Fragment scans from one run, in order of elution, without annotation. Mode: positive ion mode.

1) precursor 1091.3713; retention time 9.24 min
ProductMz = 577.334 579.332 578.332 411.144 409.147 240.957 242.960 580.328 410.155 581.316 202.946 292.966 238.909 442.878
int = 100.0 60.1 47.5 41.5 35.0 24.2 20.0 20.0 18.1 17.9 11.4 11.2 10.8 10.4

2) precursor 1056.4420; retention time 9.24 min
ProductMz = 537.394 538.397 539.395 540.396 541.398
int = 100.0 80.1 40.1 14.2 2.7

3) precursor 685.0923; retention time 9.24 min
ProductMz = 537.397 538.393 313.184 616.015 643.584 241.141 174.088 490.099 111.046 544.788 345.911 173.072 660.375 170.956
int = 100.0 38.7 31.9 26.0 22.1 20.4 19.6 17.4 17.0 17.0 16.6 16.2 16.2 15.3

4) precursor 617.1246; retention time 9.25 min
ProductMz = 240.957 577.331 242.953 329.111 411.152 180.948 222.950 214.979 578.344 419.128 160.166 196.952 214.777 513.242
int = 100.0 55.6 54.6 50.0 43.4 41.3 39.3 35.2 34.2 27.5 27.1 26.0 26.0 26.0

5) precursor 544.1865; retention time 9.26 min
ProductMz = 162.937 329.113 509.156 144.947 188.989 199.004 183.080 403.156 272.163 186.894 222.915 332.115 140.985 164.931
int = 100.0 64.8 58.5 49.6 46.9 45.9 44.1 44.1 43.2 42.3 42.3 41.4 40.6 39.6

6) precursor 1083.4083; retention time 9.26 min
ProductMz = 569.351 538.396 537.384 158.967 456.942 538.502 401.926 570.382 571.381 226.954 381.908 548.529 365.926 488.844
int = 100.0 55.9 49.3 46.8 31.2 29.9 29.2 29.2 27.9 26.6 26.6 26.0 25.3 25.3

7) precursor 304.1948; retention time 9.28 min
ProductMz = 158.960 162.933 212.851 186.955 118.927 189.036 212.239 180.951
int = 100.0 80.3 78.7 63.9 59.0 52.4 52.4 29.5

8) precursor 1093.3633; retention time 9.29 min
ProductMz = 579.329 577.338 409.146 240.958 241.958 240.842 578.256 578.335 576.204 139.005 262.899 364.888 552.817 576.998
int = 100.0 57.3 55.6 43.8 29.2 28.7 28.7 28.7 27.5 26.4 25.3 23.0 23.0 23.0

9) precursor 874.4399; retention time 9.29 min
ProductMz = 537.394 538.398 158.963 226.948 361.232 371.188 365.139 676.729 357.143 369.201 422.808 408.690 290.146 229.112
int = 100.0 40.9 29.8 29.8 27.5 27.5 24.0 24.0 23.4 23.4 23.4 22.8 22.2 21.1

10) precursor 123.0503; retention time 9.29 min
ProductMz = 107.072 106.059
int = 100.0 26.2

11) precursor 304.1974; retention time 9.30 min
ProductMz = 212.239 142.934 287.082 220.099 174.985 204.853 275.034 261.111 159.937 162.934 273.150 287.167 162.117
int = 100.0 42.6 33.6 30.3 29.5 29.5 27.9 27.1 26.2 25.4 22.9 21.3 15.6

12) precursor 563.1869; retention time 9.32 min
ProductMz = 561.374 158.962 233.230 135.005 107.116 465.169 560.806 223.100 560.415 293.067 443.809
int = 100.0 84.0 84.0 69.7 60.8 60.8 37.5 32.1 23.2 8.9 8.9

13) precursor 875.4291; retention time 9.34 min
ProductMz = 537.405 538.388 272.932 319.894 95.910 810.341 366.151 553.176 361.179 750.504 425.381 539.396 435.817 586.790
int = 100.0 93.5 64.1 50.0 47.8 47.8 45.7 43.5 42.4 41.3 39.1 39.1 38.0 34.8

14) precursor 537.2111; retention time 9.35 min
ProductMz = 406.744 203.024 302.038 493.540 196.119 130.074 440.817 368.741 369.204 411.034 528.773 370.190 371.171 282.283
int = 100.0 96.1 96.1 96.1 88.5 86.5 86.5 78.8 78.8 78.8 78.8 75.0 73.1 71.1

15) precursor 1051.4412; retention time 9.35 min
ProductMz = 537.391 538.394 539.396
int = 100.0 34.5 11.4

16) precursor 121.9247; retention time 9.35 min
ProductMz = 106.065 107.072 97.399
int = 100.0 41.9 30.6

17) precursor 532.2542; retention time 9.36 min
ProductMz = 104.999 129.985 433.298 293.886 269.889 143.021 429.314 385.162 409.800 460.061 256.899
int = 100.0 36.1 32.6 31.9 30.6 27.8 24.3 21.5 20.8 14.6 9.0

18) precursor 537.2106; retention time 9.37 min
ProductMz = 351.042 325.966 369.208 530.275 382.285 371.160 484.268 499.252 474.204 496.379 151.004 185.132 334.127 358.777
int = 100.0 94.1 84.3 78.4 76.4 74.5 74.5 72.5 68.6 64.7 62.7 62.7 62.7 56.8

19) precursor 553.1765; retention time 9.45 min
ProductMz = 214.921 250.937 115.964 334.314 428.911 254.887 300.043 522.241 320.835 531.249 180.967 246.959 319.300 551.358
int = 100.0 78.1 77.1 59.4 56.2 54.2 54.2 54.2 53.1 52.1 47.9 46.9 44.8 44.8

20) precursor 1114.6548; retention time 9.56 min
ProductMz = 194.035 196.034 176.023 195.042 269.723 529.813 174.007 385.038 193.993 134.961 155.183 192.023 197.027 129.933
int = 100.0 38.5 13.5 10.7 10.7 9.9 9.4 9.4 9.2 9.0 9.0 8.8 8.3 7.9

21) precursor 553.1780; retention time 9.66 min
ProductMz = 404.708 389.931 453.939 113.968 430.742 443.701 250.908 115.957 389.365 486.847 391.851 498.661 233.984 473.962
int = 100.0 93.8 81.2 79.7 78.1 78.1 75.0 73.4 68.8 65.6 64.1 62.5 60.9 60.9

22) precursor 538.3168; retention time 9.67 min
ProductMz = 404.496 255.816 400.272 438.114 407.745 170.959 285.099 374.812 488.355 173.993 435.165 386.152 313.205 436.279
int = 100.0 68.5 62.0 62.0 57.6 56.5 56.5 55.4 54.3 51.1 47.8 46.7 43.5 43.5

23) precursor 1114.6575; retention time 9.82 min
ProductMz = 196.032 194.032 204.027 184.915 718.525 189.923 535.619 109.931 176.021 195.045 663.334 149.012 816.523 958.472
int = 100.0 78.9 26.0 24.2 18.9 18.1 17.6 15.9 15.9 15.4 13.7 12.8 12.3 11.9

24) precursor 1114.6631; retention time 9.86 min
ProductMz = 194.034 196.034 174.012 176.022 861.724 997.495 870.863 139.171 519.669 179.014 195.888 196.092 194.093 204.031
int = 100.0 67.0 28.5 27.4 26.8 26.2 24.6 23.5 22.9 21.8 21.8 21.2 20.7 20.7

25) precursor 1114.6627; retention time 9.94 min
ProductMz = 194.033 196.030 529.034 768.682 192.014 534.716 828.681 896.641 107.959 170.972 920.939 236.160 198.109 804.454
int = 100.0 54.7 43.4 40.6 38.7 35.8 35.8 35.8 34.9 34.9 34.9 34.0 33.0 33.0

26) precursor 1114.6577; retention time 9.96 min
ProductMz = 196.035 194.032 149.158 204.021 913.934 158.959 202.016 223.986 734.851 176.026 195.038 192.018 265.211 186.230
int = 100.0 56.3 37.3 34.1 33.3 31.0 29.4 28.6 28.6 27.0 26.2 25.4 25.4 23.8

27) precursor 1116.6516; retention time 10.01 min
ProductMz = 194.037 195.038 196.033 548.982 197.041 684.996 283.911 202.011 192.016 748.184 921.962 998.621 993.489 981.974
int = 100.0 37.8 37.8 37.0 35.4 32.3 30.7 29.1 28.3 28.3 28.3 27.6 25.2 21.3

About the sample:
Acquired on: maXis
Study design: A library of natural product phytochemical standards was analysed by LC-MS/MS to build spectral library entries. Each well holds a pooled mixture of compounds from one library plate row, with no biological comparison.
Run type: standard
Method: Bruker maXis qTOF, C18, positive ESI, data-dependent MS/MS
Extract: methanol
Material: N-methyl-metacryloyl-lupinine
Title: Pretwick Phytochemical Library (NIH)
Repository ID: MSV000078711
